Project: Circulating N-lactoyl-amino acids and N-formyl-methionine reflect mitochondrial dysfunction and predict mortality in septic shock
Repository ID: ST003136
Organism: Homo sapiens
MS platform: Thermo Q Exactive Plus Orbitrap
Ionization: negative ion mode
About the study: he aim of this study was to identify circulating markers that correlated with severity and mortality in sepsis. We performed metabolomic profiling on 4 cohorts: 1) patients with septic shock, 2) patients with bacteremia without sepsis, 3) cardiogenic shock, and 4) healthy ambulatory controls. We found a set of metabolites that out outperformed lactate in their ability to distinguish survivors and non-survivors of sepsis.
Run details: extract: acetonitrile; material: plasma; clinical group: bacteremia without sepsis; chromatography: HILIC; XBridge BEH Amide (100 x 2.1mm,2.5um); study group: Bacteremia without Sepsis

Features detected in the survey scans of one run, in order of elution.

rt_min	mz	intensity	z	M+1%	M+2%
4.01	267.091	2.3e4	-	-	-
4.03	84.951	5.6e5	-	-	-
4.03	119.947	4.3e5	-	-	-
4.03	133.051	3.1e5	-	-	-
4.03	378.956	2.2e5	-	-	-
4.03	376.959	2.2e5	-	-	-
4.03	371.105	1.7e5	-	-	-
4.03	119.017	1.6e5	-	-	-
4.03	250.982	1.1e5	-	-	-
4.03	436.914	1.1e5	-	-	-
4.03	209.013	1.1e5	-	-	-
4.03	685.928	1.0e5	-	-	-
4.03	143.108	1.0e5	-	-	-
4.03	434.917	9.1e4	-	-	-
4.03	179.038	8.8e4	-	-	-
4.03	336.971	8.3e4	-	-	-
4.03	311.912	7.5e4	-	-	-
4.03	394.930	6.8e4	-	-	-
4.03	84.029	4.6e4	-	-	-
4.03	265.075	3.7e4	-	-	-
4.05	315.042	7.0e5	-	-	-
4.05	319.000	6.3e5	-	-	-
4.05	241.056	5.6e5	-	-	-
4.05	285.086	5.2e5	-	-	-
4.05	539.250	4.3e5	-	-	-
4.05	320.997	4.2e5	-	-	-
4.05	111.020	4.1e5	-	-	-
4.05	155.010	3.8e5	-	-	-
4.05	225.065	3.3e5	-	-	-
4.05	312.909	3.0e5	1	24	46
4.05	188.056	2.9e5	-	-	-
4.05	182.032	2.6e5	-	-	-
4.05	327.652	2.5e5	-	-	-
4.05	503.087	1.9e5	-	-	-
4.05	547.069	1.6e5	-	-	-
4.05	231.078	1.5e5	-	-	-
4.05	605.027	1.2e5	-	-	-
4.05	334.974	1.1e5	-	-	-
4.05	215.067	1.0e5	-	-	-
4.05	442.141	8.3e4	-	-	-
4.05	603.031	7.6e4	-	-	-
4.05	87.020	6.2e4	-	-	-
4.07	116.051	7.2e5	-	-	-
4.07	165.019	6.3e5	-	-	-
4.07	277.015	4.7e5	-	-	-
4.07	400.098	4.4e5	-	-	-
4.07	121.029	4.3e5	-	-	-
4.07	147.030	3.5e5	-	-	-
4.07	204.080	3.1e5	-	-	-
4.07	288.060	2.6e5	-	-	-
4.07	302.110	2.6e5	-	-	-
4.07	545.072	2.5e5	-	-	-
4.07	238.055	2.3e5	-	-	-
4.07	303.012	2.2e5	-	-	-
4.07	142.066	2.1e5	-	-	-
4.07	235.045	1.8e5	-	-	-
4.07	279.012	1.7e5	-	-	-
4.07	315.096	1.6e5	-	-	-
4.07	713.185	1.5e5	-	-	-
4.07	305.009	1.3e5	-	-	-
4.07	99.009	1.2e5	-	-	-
4.07	220.045	1.0e5	-	-	-
4.07	125.900	8.4e4	-	-	-
4.09	367.151	7.4e5	-	-	-
4.09	288.986	6.8e5	-	-	-
4.09	291.996	5.8e5	-	-	-
4.09	273.986	3.9e5	-	-	-
4.09	270.975	3.4e5	-	-	-
4.09	257.035	2.0e5	-	-	-
4.09	318.106	1.6e5	-	-	-
4.09	209.067	1.5e5	-	-	-
4.09	196.008	1.3e5	-	-	-
4.09	291.000	1.2e5	-	-	-
4.09	342.066	9.7e4	-	-	-
4.11	71.014	6.1e5	-	-	-
4.11	359.080	6.1e5	-	-	-
4.11	221.012	6.0e5	-	-	-
4.11	87.045	4.8e5	-	-	-
4.11	103.004	3.9e5	-	-	-
4.11	131.035	3.7e5	-	-	-
4.11	195.066	3.4e5	-	-	-
4.11	335.116	2.8e5	-	-	-
4.11	427.161	2.6e5	-	-	-
4.11	117.034	1.9e5	-	-	-
4.11	402.124	1.7e5	-	-	-
4.11	146.983	1.6e5	-	-	-
4.11	146.966	1.6e5	-	-	-
4.11	287.990	1.6e5	-	-	-
4.11	149.993	1.4e5	-	-	-
4.11	279.096	1.4e5	-	-	-
4.11	399.113	1.3e5	-	-	-
4.11	283.023	1.3e5	-	-	-
4.11	343.044	1.3e5	-	-	-
4.11	286.089	1.2e5	-	-	-
4.11	116.934	1.1e5	-	-	-
4.11	277.074	1.0e5	-	-	-
4.11	226.057	9.1e4	-	-	-
4.11	242.985	9.0e4	-	-	-
4.11	282.099	8.9e4	-	-	-
4.13	215.033	5.8e5	-	-	-
4.13	126.905	5.6e5	-	-	-
4.13	115.020	5.4e5	-	-	-
4.13	74.024	5.4e5	-	-	-
4.13	356.070	5.0e5	-	-	-
4.13	246.075	4.4e5	-	-	-
4.13	723.883	4.3e5	-	-	-
4.13	424.151	2.1e5	-	-	-
4.13	130.051	2.0e5	-	-	-
4.13	280.083	1.8e5	-	-	-
4.13	114.024	1.6e5	-	-	-
4.13	390.144	1.4e5	-	-	-
4.13	144.045	7.9e4	-	-	-
4.14	204.068	7.4e5	-	-	-
4.14	205.078	6.3e5	-	-	-
4.14	202.068	5.4e5	-	-	-
4.14	222.030	4.3e5	1	25	-
4.14	92.021	4.1e5	-	-	-
4.14	683.911	3.6e5	-	-	-
4.14	781.813	3.1e5	-	-	-
4.14	117.056	2.7e5	-	-	-
4.14	176.002	2.1e5	-	-	-
4.14	746.907	2.1e5	-	-	-
4.14	217.030	1.8e5	-	-	-
4.14	195.078	1.7e5	-	-	-
4.14	160.040	1.5e5	-	-	-
4.14	741.870	1.4e5	-	-	-
4.14	783.810	1.3e5	-	-	-
4.14	334.043	1.3e5	-	-	-
4.14	204.030	1.2e5	-	-	-
4.14	262.986	9.6e4	-	-	-
4.14	748.905	9.4e4	-	-	-
4.14	304.033	7.6e4	-	-	-
4.16	245.064	1.6e5	-	-	-
4.16	685.909	9.1e4	-	-	-
4.16	202.061	8.0e4	-	-	-
4.16	307.068	6.2e4	-	-	-
4.18	116.972	3.4e5	-	-	-
4.18	132.027	1.5e5	-	-	-
4.18	181.009	1.2e5	-	-	-
4.18	194.906	8.9e4	-	-	-
4.18	118.969	8.2e4	-	-	-
4.18	118.005	3.7e4	-	-	-
4.20	221.006	1.2e5	-	-	-
4.20	136.041	5.2e4	-	-	-
4.20	227.202	4.4e4	-	-	-
4.22	201.058	6.3e5	-	-	-
4.22	131.084	5.8e5	-	-	-
4.22	833.805	5.1e5	-	-	-
4.22	294.156	2.1e5	-	-	-
4.22	200.061	1.5e5	-	-	-
4.22	115.921	1.3e5	-	-	-
4.22	90.427	1.0e5	-	-	-
4.22	180.041	6.1e4	-	-	-
4.22	171.139	5.8e4	-	-	-
4.22	305.097	4.8e4	-	-	-
4.22	265.075	4.8e4	-	-	-
4.22	213.078	3.3e4	-	-	-
4.24	104.044	5.9e5	-	-	-
4.24	212.090	5.1e5	-	-	-
4.24	158.082	4.9e5	-	-	-
4.24	940.925	2.7e5	1	27	-
4.24	86.206	2.4e5	-	-	-
4.24	86.319	1.4e5	-	-	-
4.24	92.065	1.4e5	-	-	-
4.24	979.936	9.8e4	-	-	-
4.24	269.055	9.8e4	-	-	-
4.24	110.025	9.5e4	-	-	-
4.24	306.049	9.4e4	-	-	-
4.24	112.999	8.1e4	-	-	-
4.24	226.075	8.0e4	-	-	-
4.24	127.897	5.3e4	-	-	-
4.24	191.108	4.8e4	-	-	-
4.24	173.082	3.8e4	-	-	-
4.26	90.206	6.2e5	-	-	-
4.26	91.051	4.1e5	-	-	-
4.26	223.097	4.1e5	1	15	-
4.26	92.876	1.7e5	-	-	-
4.26	93.097	1.4e5	-	-	-
4.26	859.808	1.4e5	-	-	-
4.26	100.774	7.4e4	-	-	-
4.26	967.874	6.6e4	-	-	-
4.26	873.826	4.6e4	-	-	-
4.26	308.045	2.8e4	-	-	-
4.28	879.864	3.8e5	-	-	-
4.28	860.864	3.1e5	1	21	-
4.28	821.852	1.9e5	1	31	-
4.28	911.922	1.8e5	-	-	-
4.28	90.428	1.6e5	-	-	-
4.28	114.936	1.4e5	-	-	-
4.28	90.317	1.1e5	-	-	-
4.28	134.064	1.0e5	-	-	-
4.28	166.984	8.3e4	-	-	-
4.28	861.805	7.2e4	-	-	-
4.28	171.103	6.9e4	-	-	-
4.28	143.046	6.8e4	-	-	-
4.28	373.036	6.1e4	-	-	-
4.28	103.015	6.0e4	-	-	-
4.28	295.140	5.5e4	-	-	-
4.28	179.108	5.4e4	-	-	-
4.28	113.061	4.6e4	-	-	-
4.28	294.179	4.2e4	-	-	-
4.28	227.005	3.4e4	-	-	-
4.30	818.853	6.0e5	1	16	-
4.30	253.108	2.8e5	-	-	-
4.30	193.964	1.5e5	-	-	-
4.30	147.066	1.0e5	-	-	-
4.30	541.265	1.0e5	-	-	-
4.30	199.170	8.0e4	-	-	-
4.30	893.784	7.4e4	-	-	-
4.30	145.051	6.4e4	-	-	-
4.30	233.078	6.2e4	-	-	-
4.30	125.900	5.7e4	-	-	-
4.30	172.062	5.6e4	-	-	-
4.30	284.268	4.2e4	-	-	-
4.30	203.589	3.7e4	-	-	-
4.32	122.025	6.8e4	-	-	-
4.32	158.939	6.5e4	-	-	-
4.32	574.092	5.7e4	-	-	-
4.32	225.113	5.5e4	-	-	-
4.32	159.066	5.1e4	-	-	-
4.32	169.087	4.7e4	-	-	-
4.34	294.113	8.4e4	-	-	-
4.34	139.026	7.6e4	-	-	-
4.34	227.129	6.8e4	-	-	-
4.34	102.064	6.6e4	-	-	-
4.34	527.213	6.3e4	-	-	-
4.34	97.005	5.4e4	-	-	-
4.36	208.935	1.6e5	-	-	-
4.36	125.900	5.4e4	-	-	-
4.36	184.013	4.6e4	-	-	-
4.36	185.082	4.3e4	-	-	-
4.36	212.002	3.1e4	-	-	-
4.36	144.030	2.1e4	-	-	-
4.36	253.217	2.0e4	-	-	-
4.38	613.360	1.6e5	1	31	-
4.38	165.005	1.2e5	-	-	-
4.38	210.932	5.1e4	-	-	-
4.38	203.093	4.2e4	-	-	-
4.38	220.887	3.7e4	-	-	-
4.38	106.655	2.9e4	-	-	-
4.40	140.010	1.2e5	-	-	-
4.40	156.012	6.3e4	-	-	-
4.40	141.022	4.0e4	-	-	-
4.40	127.040	3.1e4	-	-	-
4.40	88.650	2.2e4	-	-	-
4.40	185.155	1.9e4	-	-	-
4.42	149.045	7.4e5	-	-	-
4.42	797.829	6.4e5	1	21	-
4.42	857.850	3.8e5	1	27	-
4.42	143.071	3.5e5	-	-	-
4.42	859.834	2.7e5	1	31	-
4.42	219.077	2.3e5	-	-	-
4.42	907.946	9.4e4	-	-	-
4.42	122.025	7.1e4	-	-	-
4.42	115.921	6.6e4	-	-	-
4.42	88.997	4.8e4	-	-	-
4.42	406.070	4.4e4	-	-	-
4.42	136.863	3.9e4	-	-	-
4.42	94.972	3.1e4	-	-	-
4.42	116.045	2.2e4	-	-	-
4.44	212.090	4.8e5	1	9	-
4.44	833.806	3.1e5	1	24	50
4.44	306.049	6.2e4	-	-	-
4.44	226.075	5.7e4	-	-	-
4.44	283.164	4.9e4	-	-	-
4.44	214.070	4.4e4	-	-	-
4.44	228.064	4.2e4	-	-	-
4.44	134.036	4.1e4	-	-	-
4.44	134.047	3.6e4	-	-	-
4.44	102.038	2.9e4	-	-	-
4.44	116.026	2.6e4	-	-	-
4.46	170.080	1.6e5	-	-	-
4.46	252.083	5.8e4	-	-	-
4.46	146.082	4.5e4	-	-	-
4.46	939.853	4.1e4	-	-	-
4.46	146.966	3.9e4	-	-	-
4.46	220.029	3.8e4	-	-	-
4.46	849.779	3.5e4	-	-	-
4.46	135.020	2.8e4	-	-	-
4.46	195.075	2.5e4	-	-	-
4.46	895.806	2.3e4	-	-	-
4.48	152.996	4.7e5	-	-	-
4.48	929.850	2.4e5	-	-	-
4.48	879.832	1.2e5	1	24	-
4.48	92.026	9.5e4	-	-	-
4.48	236.971	8.9e4	-	-	-
4.48	345.228	7.2e4	-	-	-
4.48	963.814	6.7e4	-	-	-
4.48	188.046	4.6e4	-	-	-
4.48	915.809	4.5e4	-	-	-
4.48	881.811	3.7e4	-	-	-
4.48	233.097	3.3e4	-	-	-
4.48	240.975	2.5e4	-	-	-
4.50	133.051	4.9e5	-	-	-
4.50	114.936	1.2e5	-	-	-
4.50	74.962	5.9e4	-	-	-
4.50	903.793	4.7e4	-	-	-
4.50	304.044	4.6e4	-	-	-
4.50	855.787	4.2e4	-	-	-
4.50	939.772	3.8e4	-	-	-
4.50	194.067	2.6e4	-	-	-
4.52	144.067	4.9e5	-	-	-
4.52	187.038	4.4e5	-	-	-
4.52	283.078	2.4e5	-	-	-
4.52	137.036	1.6e5	-	-	-
4.52	165.077	1.5e5	-	-	-
4.52	189.035	1.3e5	-	-	-
4.52	211.082	1.2e5	-	-	-
4.52	260.023	1.1e5	-	-	-
4.52	220.082	7.7e4	-	-	-
4.52	194.906	7.5e4	-	-	-
4.52	141.012	4.7e4	-	-	-
4.52	156.965	4.7e4	-	-	-
4.52	220.945	4.4e4	-	-	-
4.52	252.089	3.9e4	-	-	-
4.52	358.060	3.3e4	-	-	-
4.52	280.104	3.2e4	-	-	-
4.52	304.940	3.1e4	-	-	-
4.52	270.942	3.0e4	-	-	-
4.52	138.988	2.7e4	-	-	-
4.52	215.129	2.4e4	-	-	-
4.52	250.981	2.4e4	-	-	-
4.52	112.004	2.0e4	-	-	-
4.54	142.051	7.0e5	1	7	-
4.54	130.051	4.0e5	-	-	-
4.54	74.025	3.7e5	-	-	-
4.54	369.134	1.8e5	1	14	-
4.54	924.898	1.5e5	-	-	-
4.54	172.958	1.4e5	-	-	-
4.54	92.928	1.2e5	-	-	-
4.54	204.971	1.2e5	-	-	-
4.54	300.112	9.9e4	-	-	-
4.54	94.925	8.9e4	-	-	-
4.54	138.018	6.0e4	-	-	-
4.54	286.974	5.9e4	-	-	-
4.54	176.056	5.9e4	-	-	-
4.54	222.937	5.0e4	-	-	-
4.54	262.955	4.6e4	-	-	-
4.54	119.947	3.5e4	-	-	-
4.54	320.971	3.0e4	-	-	-
4.54	189.067	2.6e4	-	-	-
4.54	204.051	2.5e4	-	-	-
4.54	224.934	2.2e4	-	-	-
4.56	73.030	5.0e5	-	-	-
4.56	181.009	3.9e5	-	-	-
4.56	230.047	3.4e5	1	8	-
4.56	150.039	3.3e5	-	-	-
4.56	116.972	3.0e5	-	-	-
4.56	234.976	1.9e5	-	-	-
4.56	246.981	1.9e5	-	-	-
4.56	206.002	1.9e5	-	-	-
4.56	98.949	1.8e5	-	-	-
4.56	188.036	1.7e5	-	-	-
4.56	319.077	1.4e5	-	-	-
4.56	118.969	1.1e5	-	-	-
4.56	328.984	8.6e4	-	-	-
4.56	233.021	8.5e4	-	-	-
4.56	263.058	8.4e4	-	-	-
4.56	270.039	7.8e4	-	-	-
4.56	100.946	6.5e4	-	-	-
4.56	207.999	6.3e4	-	-	-
4.56	345.016	6.2e4	-	-	-
4.56	279.089	5.8e4	-	-	-
4.56	232.026	5.0e4	-	-	-
4.56	312.050	5.0e4	-	-	-
4.56	141.011	4.8e4	-	-	-
4.56	365.119	4.7e4	-	-	-
4.56	199.059	4.5e4	-	-	-
4.56	238.969	3.7e4	-	-	-
4.56	280.979	3.4e4	-	-	-
4.56	194.046	3.3e4	-	-	-
4.56	198.976	3.3e4	-	-	-
4.56	196.994	3.0e4	-	-	-
4.56	196.983	2.9e4	-	-	-
4.58	126.020	7.5e5	-	-	-
4.58	102.020	5.5e5	-	-	-
4.58	258.075	2.5e5	-	-	-
4.58	307.084	1.6e5	-	-	-
4.58	145.014	1.4e5	-	-	-
4.58	82.030	1.2e5	-	-	-
4.58	260.072	1.0e5	-	-	-
4.58	305.023	9.5e4	-	-	-
4.58	263.012	7.7e4	-	-	-
4.58	120.996	6.3e4	-	-	-
4.58	306.088	5.1e4	-	-	-
4.58	340.125	5.0e4	-	-	-
4.58	104.027	3.8e4	-	-	-
4.58	159.030	2.3e4	-	-	-
4.58	238.093	2.3e4	-	-	-
4.60	255.088	5.8e5	-	-	-
4.60	299.098	2.8e5	-	-	-
4.60	222.098	1.7e5	-	-	-
4.60	100.041	1.1e5	-	-	-
4.60	132.997	3.5e4	-	-	-
4.60	233.057	3.2e4	-	-	-
4.60	136.991	2.9e4	-	-	-
4.60	158.912	2.4e4	-	-	-
4.60	120.020	2.1e4	-	-	-
4.62	171.041	4.3e5	-	-	-
4.62	324.094	3.5e5	1	13	-
